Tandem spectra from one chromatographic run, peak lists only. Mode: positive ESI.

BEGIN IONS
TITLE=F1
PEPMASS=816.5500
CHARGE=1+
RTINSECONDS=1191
173.134 206
184.075 999
303.950 213
318.956 219
339.737 232
367.833 240
417.100 228
421.912 222
503.924 267
754.763 238
END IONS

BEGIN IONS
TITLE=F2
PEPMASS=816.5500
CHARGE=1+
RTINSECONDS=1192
329.232 280
432.215 306
487.393 364
488.369 272
489.372 265
619.429 381
631.699 409
639.345 999
662.338 364
723.019 415
744.765 312
784.497 282
790.480 186
798.945 576
END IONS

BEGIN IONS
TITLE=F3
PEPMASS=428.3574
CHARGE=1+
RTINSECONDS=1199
98.985 999
113.911 88
149.047 106
208.956 313
266.823 109
314.188 107
316.198 106
319.086 114
332.718 87
357.235 94
359.030 244
372.261 226
375.160 155
428.360 253
END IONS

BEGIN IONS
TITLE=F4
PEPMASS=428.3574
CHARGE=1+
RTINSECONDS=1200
243.149 286
299.023 999
318.988 361
341.012 440
353.421 56
354.705 307
355.362 379
371.364 230
372.262 904
373.228 125
383.374 140
392.269 107
410.324 242
411.285 248
END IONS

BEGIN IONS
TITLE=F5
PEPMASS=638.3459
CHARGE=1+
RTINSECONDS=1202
337.027 41
393.090 82
394.094 65
525.186 81
526.189 275
581.248 109
582.252 999
END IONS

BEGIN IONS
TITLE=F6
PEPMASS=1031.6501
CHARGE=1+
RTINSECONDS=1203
144.048 114
432.235 122
470.438 112
520.998 136
785.486 157
866.228 114
919.395 254
975.453 999
END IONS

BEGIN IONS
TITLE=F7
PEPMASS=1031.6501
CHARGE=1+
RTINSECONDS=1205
529.377 68
530.378 46
545.333 44
825.640 30
837.591 50
919.603 82
974.897 203
975.647 999
976.665 170
END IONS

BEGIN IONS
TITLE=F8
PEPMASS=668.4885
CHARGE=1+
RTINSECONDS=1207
182.147 251
243.254 88
277.325 79
278.307 108
292.169 276
294.124 140
296.255 125
487.280 612
622.366 258
623.383 999
624.064 88
639.603 82
650.767 219
651.487 126
END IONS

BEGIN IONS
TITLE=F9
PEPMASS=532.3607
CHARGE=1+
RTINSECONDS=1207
375.176 972
431.239 999
487.302 458
532.361 77
END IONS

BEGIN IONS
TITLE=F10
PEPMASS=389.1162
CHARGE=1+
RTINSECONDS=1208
112.937 173
119.087 359
128.171 167
166.063 174
215.086 939
308.108 213
329.214 234
331.198 258
332.134 215
333.093 216
333.140 999
361.240 480
375.163 411
376.159 177
END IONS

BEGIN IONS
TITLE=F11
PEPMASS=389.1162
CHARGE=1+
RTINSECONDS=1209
215.087 96
271.228 150
287.293 118
297.105 496
329.267 157
331.214 382
332.101 291
333.237 999
343.377 123
353.332 159
357.175 70
361.263 270
371.213 856
372.207 261
END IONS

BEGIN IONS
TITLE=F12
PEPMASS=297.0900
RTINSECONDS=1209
95.087 254
109.102 122
135.082 85
135.118 65
169.160 374
189.166 91
207.177 91
225.187 205
243.214 117
251.240 58
261.224 230
279.235 999
280.239 57
281.054 162
END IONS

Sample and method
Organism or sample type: Mus musculus
MS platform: LTQ Orbitrap Velos
Preparation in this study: Lipid extraction from about 2x10^5 dendritic cells; LC-MS in positive ion mode on an LTQ Orbitrap Velos.
Time: 4 h
Material: dendritic cells
Treatment: West Nile virus wild type (WNV-NY)
Method: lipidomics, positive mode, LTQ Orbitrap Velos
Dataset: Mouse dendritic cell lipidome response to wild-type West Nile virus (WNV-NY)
